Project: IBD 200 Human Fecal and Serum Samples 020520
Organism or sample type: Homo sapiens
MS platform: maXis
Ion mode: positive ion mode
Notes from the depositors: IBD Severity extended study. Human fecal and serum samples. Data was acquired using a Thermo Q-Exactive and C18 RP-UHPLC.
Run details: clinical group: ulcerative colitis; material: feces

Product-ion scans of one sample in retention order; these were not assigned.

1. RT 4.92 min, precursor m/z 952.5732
strong (>30%): 89.0566 133.0801 177.1064 221.1271 243.1429 265.1537
medium (5-30%): 87.0399 117.0870 124.0747 131.0650 146.0874 199.1160 309.1771 397.2316

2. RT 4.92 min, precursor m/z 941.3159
strong (>30%): 89.0567 133.0807 177.1055 221.1286 243.1423
medium (5-30%): 117.0852 155.0923 161.1100 175.0898 199.1169 265.1568 309.1813 353.2066 441.2550

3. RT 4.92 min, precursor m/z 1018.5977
strong (>30%): 89.0565 117.0873 133.0803 177.1055 221.1303 265.1548
medium (5-30%): 155.0932 168.1002 190.1139 199.1165 210.1090 243.1414 254.1322 309.1786

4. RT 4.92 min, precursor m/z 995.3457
strong (>30%): 133.0797 177.1052 221.1298 243.1424 265.1548
medium (5-30%): 89.0557 117.0865 199.1167 219.1153 232.1183 287.1648 309.1810 353.2060 485.2752

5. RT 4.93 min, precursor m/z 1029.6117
strong (>30%): 89.0583 133.0822 177.1092
medium (5-30%): 87.0422 117.0875 155.0922 168.1031 221.1318 243.1463 265.1592 287.1742 298.1689 309.1843 353.2057

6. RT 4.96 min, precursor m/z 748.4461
strong (>30%): 89.0588 133.0848 177.1105
medium (5-30%): 87.0427 102.0671 124.0802 144.0751 146.0932 155.0975 166.0887 168.1062 188.1015 221.1364 265.1608

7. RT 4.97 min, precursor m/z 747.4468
strong (>30%): 89.0594 124.0803 133.0846 177.1109
medium (5-30%): 87.0438 102.0670 144.0755 146.0924 155.0981 166.0892 168.1057 188.1003 199.1235 221.1378

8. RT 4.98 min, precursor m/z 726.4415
strong (>30%): 89.0596 102.0679 124.0813 133.0864 177.1122
medium (5-30%): 87.0450 144.0769 146.0943 155.0991 166.0909 168.1060 210.1166 221.1391 265.1632

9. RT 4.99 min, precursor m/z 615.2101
strong (>30%): 89.0599 102.0681 124.0807 133.0861 146.0934 177.1126
medium (5-30%): 80.0551 144.0772 155.0986 166.0905 168.1079 210.1174 221.1383 232.1288

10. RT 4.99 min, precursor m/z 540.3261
strong (>30%): 89.0605 124.0816 133.0856 177.1119
medium (5-30%): 73.0285 80.0549 102.0692 144.0772 155.0988 166.0913 168.1064 188.1051 210.1160 221.1365

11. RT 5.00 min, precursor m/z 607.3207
strong (>30%): 89.0600 102.0674 124.0807 133.0858 177.1121
medium (5-30%): 73.0289 87.0442 144.0769 146.0936 166.0887 188.1036 210.1167 291.1721 303.1693

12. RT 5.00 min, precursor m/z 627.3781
strong (>30%): 89.0601 102.0681 124.0811 133.0860 146.0937 177.1125
medium (5-30%): 80.0542 144.0772 155.0992 166.0897 188.1035 210.1181 221.1388 624.0308

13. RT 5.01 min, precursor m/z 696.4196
strong (>30%): 89.0599 124.0796 133.0860 144.0774 146.0937 177.1116
medium (5-30%): 102.0671 117.0909 155.0995 168.1077 188.1047 210.1175 221.1334 232.1300

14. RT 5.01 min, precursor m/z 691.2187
strong (>30%): 89.0597 124.0812 133.0851 144.0782 177.1125
medium (5-30%): 80.0550 87.0428 102.0685 131.0717 146.0948 166.0901 178.1182 188.1031 221.1391

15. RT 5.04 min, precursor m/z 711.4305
strong (>30%): 89.0595 124.0796 133.0854 146.0950 155.0996 166.0893 177.1126 188.1007
medium (5-30%): 102.0664 117.0911 144.0773 210.1175 221.1379 232.1308

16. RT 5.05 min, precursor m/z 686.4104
strong (>30%): 89.0602 133.0857 177.1122
medium (5-30%): 102.0676 117.0899 124.0807 144.0759 155.0989 166.0911 188.1009 199.1245 221.1382 232.1278 254.1424

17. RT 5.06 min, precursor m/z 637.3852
strong (>30%): 89.0599 102.0676 124.0810 133.0858 177.1118
medium (5-30%): 73.0291 87.0442 144.0767 146.0939 155.1005 166.0901 168.1073 188.1043 210.1158

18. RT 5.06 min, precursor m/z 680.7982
strong (>30%): 89.0601 133.0863 177.1119
medium (5-30%): 102.0663 124.0792 144.0767 146.0921 155.0996 166.0896 168.1071 188.1037 199.1270 210.1160 221.1350

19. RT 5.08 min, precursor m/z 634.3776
strong (>30%): 89.0599 124.0814 133.0857 177.1126
medium (5-30%): 80.0542 87.0448 102.0673 144.0765 146.0945 155.0980 166.0911 168.1081 188.1037 190.1196

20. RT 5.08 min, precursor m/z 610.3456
strong (>30%): 89.0598 102.0675 124.0815 133.0857 144.0766 166.0892 177.1119
medium (5-30%): 80.0544 146.0950 155.0996 188.1054 221.1391 301.1562 303.1696

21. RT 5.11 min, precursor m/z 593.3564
strong (>30%): 89.0595 102.0675 124.0807 133.0857 177.1128
medium (5-30%): 73.0286 87.0449 131.0704 144.0774 146.0929 166.0907 188.1023 210.1150 221.1378

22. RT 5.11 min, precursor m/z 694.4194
strong (>30%): 89.0598 133.0862 146.0926 177.1134
medium (5-30%): 73.0284 102.0683 124.0819 144.0776 155.0983 168.1077 190.1225 221.1391 243.1496 397.2401

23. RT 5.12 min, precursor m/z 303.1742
strong (>30%): 215.1177 243.1484
medium (5-30%): 120.0797 124.0762 166.0859 213.1031 214.1104 215.1541 226.1225 227.1192 228.1250 229.1339 230.1393 244.1537

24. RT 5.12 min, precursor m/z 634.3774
strong (>30%): 89.0595 102.0677 133.0864 146.0946
medium (5-30%): 73.0304 80.0548 124.0815 144.0780 177.1105 188.1028 210.1148 221.1377 232.1272 254.1438

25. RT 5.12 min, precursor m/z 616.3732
strong (>30%): 89.0600 102.0675 124.0800 133.0855 146.0935 177.1126
medium (5-30%): 117.0911 131.0696 144.0779 166.0892 188.1044 221.1365 254.1404 589.2983

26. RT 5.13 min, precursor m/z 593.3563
strong (>30%): 80.0545 89.0602 102.0677 124.0817 133.0859 146.0933 166.0917 177.1118
medium (5-30%): 144.0754 168.1053 175.0987 188.1036 210.1173 232.1298

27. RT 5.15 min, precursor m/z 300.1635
strong (>30%): 215.1167 243.1496
medium (5-30%): 123.0445 124.0757 141.0685 166.0867 169.0649 199.0854 200.1307 213.0999 227.1207 228.1238 229.1320 230.1419

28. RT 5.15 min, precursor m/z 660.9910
strong (>30%): 124.0807 133.0867 144.0766 146.0943 166.0893 177.1127
medium (5-30%): 89.0588 102.0677 155.0998 168.1055 193.1092 210.1184 232.1276 393.2083

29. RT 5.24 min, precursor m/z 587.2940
strong (>30%): 89.0593 133.0865 299.1400
medium (5-30%): 73.0292 80.0544 102.0663 177.1103 188.1040 243.1173 300.1439 301.1524 464.2206 465.2203 585.2721

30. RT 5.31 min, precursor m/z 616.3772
strong (>30%): 89.0601 102.0677 124.0792 133.0858 144.0777 166.0905 177.1125
medium (5-30%): 111.0734 146.0906 155.1002 210.1153 221.1377 540.0054 613.3324

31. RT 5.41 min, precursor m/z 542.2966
strong (>30%): 162.1126
medium (5-30%): 133.0839 163.1163 483.2186
weak (<5%): 89.0584 103.0390 177.1141 216.0285 311.1461 339.1727 340.1748 484.2197

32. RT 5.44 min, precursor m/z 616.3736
strong (>30%): 89.0603 102.0640 124.0819 133.0870 144.0767 146.0926 148.0759 155.0992 177.1125 188.1047 221.1424 273.1600 291.1770 301.1542

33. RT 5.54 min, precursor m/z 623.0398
strong (>30%): 477.9898 540.0059 558.0161 623.0320
medium (5-30%): 331.9516 351.9622 353.9569 393.9708 413.9743 415.9734 455.9874 475.9932 541.0077 559.0212

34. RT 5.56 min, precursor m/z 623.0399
strong (>30%): 477.9907 540.0070 558.0172 623.0312
medium (5-30%): 331.9563 351.9610 393.9713 413.9765 415.9730 455.9881 475.9947 541.0076
weak (<5%): 329.9562 457.9891

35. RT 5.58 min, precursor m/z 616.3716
strong (>30%): 89.0602 124.0815 133.0866 221.1378 534.2902
medium (5-30%): 73.0297 80.0538 87.0444 102.0672 146.0930 177.1129 281.1380 495.0092 613.3152

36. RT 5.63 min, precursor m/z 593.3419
strong (>30%): 180.1021 303.1717
medium (5-30%): 89.0610 124.0760 133.0887 164.0695 181.1048 304.1714 343.1628 344.1731 468.2530
weak (<5%): 177.1122 466.2495 469.2480

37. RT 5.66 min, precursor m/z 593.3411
strong (>30%): 180.1024 303.1698
medium (5-30%): 124.0762 181.1061 304.1725 343.1648 344.1719 468.2557
weak (<5%): 133.0880 305.1798 345.1804 469.2501 470.2621

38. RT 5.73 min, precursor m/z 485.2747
strong (>30%): 162.1125
medium (5-30%): 103.0395 163.1154 324.1633 342.1778 426.1908
weak (<5%): 85.0276 181.0828 209.0766 278.1535 427.1965

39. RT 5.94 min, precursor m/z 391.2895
strong (>30%): 107.0856 145.1012 149.1336 199.1480 201.1637 213.1638 215.1791 309.2575
medium (5-30%): 121.1009 133.1024 147.1165 159.1168 161.1322 355.2646

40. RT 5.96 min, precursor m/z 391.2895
strong (>30%): 145.1012 147.1177 159.1170 199.1477 309.2584 355.2629
medium (5-30%): 107.0854 133.1006 149.1323 185.1337 201.1636 213.1652 215.1794 310.2602

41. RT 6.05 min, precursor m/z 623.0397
strong (>30%): 540.0069 623.0310
medium (5-30%): 393.9720 413.9784 415.9736 455.9914 475.9945 477.9900 541.0117 558.0167
weak (<5%): 289.9420 331.9546 351.9593 353.9559

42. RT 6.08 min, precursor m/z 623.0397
strong (>30%): 477.9914 540.0067 558.0150 623.0321
medium (5-30%): 331.9539 351.9588 393.9720 395.9637 413.9820 415.9746 455.9893 475.9959 541.0078
weak (<5%): 559.0179

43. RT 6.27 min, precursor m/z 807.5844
strong (>30%): 415.2830
medium (5-30%): 416.2870 417.2865 433.2943
weak (<5%): 434.2968

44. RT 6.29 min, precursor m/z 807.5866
strong (>30%): 415.2837 416.2861
medium (5-30%): 251.1403 433.2926
weak (<5%): 295.1585 394.7887

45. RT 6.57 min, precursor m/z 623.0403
strong (>30%): 477.9892 540.0065 558.0172
medium (5-30%): 331.9532 351.9598 393.9691 413.9765 415.9751 455.9888 475.9958 541.0014
weak (<5%): 289.9405 457.9757 478.9886

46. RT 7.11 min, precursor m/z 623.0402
strong (>30%): 477.9891 540.0067
medium (5-30%): 331.9535 351.9623 393.9685 413.9770 415.9716 455.9884 475.9922 541.0106 558.0161
weak (<5%): 248.9822 290.9326

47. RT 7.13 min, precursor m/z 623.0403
strong (>30%): 477.9896 540.0070 558.0120 623.0325
medium (5-30%): 331.9525 393.9707 413.9779 415.9733 455.9878 475.9934 541.0105
weak (<5%): 290.9305 395.9663 478.9852

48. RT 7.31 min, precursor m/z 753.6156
strong (>30%): 359.2939
medium (5-30%): 163.1489 177.1636 195.1374 209.1524 223.1742 323.2764 341.2846 360.2967
weak (<5%): 121.1011 149.1327 181.1236 249.1851 263.1992

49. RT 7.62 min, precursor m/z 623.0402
strong (>30%): 477.9909 540.0060 623.0321
medium (5-30%): 289.9423 331.9543 393.9707 415.9711 455.9877 457.9858 475.9933 541.0067 558.0178
weak (<5%): 351.9583 413.9780

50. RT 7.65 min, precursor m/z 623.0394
strong (>30%): 477.9877 540.0060 558.0170 623.0331
medium (5-30%): 331.9540 351.9599 393.9721 413.9803 415.9771 455.9857 457.9841 475.9951 478.9873 541.0067

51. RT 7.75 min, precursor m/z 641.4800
strong (>30%): 343.2225
medium (5-30%): 89.0594 97.0636 115.0783 177.0948 237.1073 266.1144 281.0961 344.2205 357.1733 421.2057

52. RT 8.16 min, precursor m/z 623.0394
strong (>30%): 477.9890 540.0050 623.0330
medium (5-30%): 125.9912 331.9528 393.9725 413.9762 415.9725 455.9860 457.9812 475.9920 478.9844 541.0098 558.0168

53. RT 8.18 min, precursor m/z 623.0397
strong (>30%): 477.9916 540.0071 623.0316
medium (5-30%): 331.9550 351.9603 353.9542 393.9688 411.9820 413.9768 415.9721 455.9857 475.9927 541.0118 558.0164

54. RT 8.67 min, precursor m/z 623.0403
strong (>30%): 540.0068 558.0135 623.0317
medium (5-30%): 123.0416 289.9441 351.9571 393.9684 413.9741 415.9705 455.9875 475.9926 477.9861 478.9895 541.0116

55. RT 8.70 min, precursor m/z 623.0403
strong (>30%): 477.9891 540.0076 623.0313
medium (5-30%): 331.9568 351.9636 391.9766 393.9688 413.9749 415.9723 455.9883 475.9901 541.0101 558.0186
weak (<5%): 457.9794

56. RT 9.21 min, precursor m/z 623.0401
strong (>30%): 477.9902 540.0050
medium (5-30%): 123.0402 331.9547 351.9604 393.9731 413.9813 415.9764 455.9858 457.9810 475.9951 478.9883 541.0109 558.0170

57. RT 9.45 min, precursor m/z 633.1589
strong (>30%): 633.1497
medium (5-30%): 90.9763 158.9630 226.9512 237.1091 251.1231 263.1270 267.1128 323.1456 349.1592 373.2117 420.8317 630.5548
weak (<5%): 173.0244

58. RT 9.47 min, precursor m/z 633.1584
strong (>30%): 633.1490
medium (5-30%): 123.0441 137.0575 181.0816 226.9556 237.1077
weak (<5%): 97.0631 153.0563 158.9620 184.8852 209.0749 294.8680 295.1513 313.1296

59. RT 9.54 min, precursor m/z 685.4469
strong (>30%): 685.4391
medium (5-30%): 123.0431 137.0587 175.1525 179.0665 181.0811 195.1004 216.9205 226.9520 237.1115 253.1064 353.1689 683.3459 683.4230

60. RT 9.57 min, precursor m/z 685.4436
strong (>30%): 685.4348
medium (5-30%): 123.0419 137.0570 179.0661 191.0671 209.0833 216.9197 226.9518 237.1107 253.0967 255.1198 309.1674 381.1865 683.3406
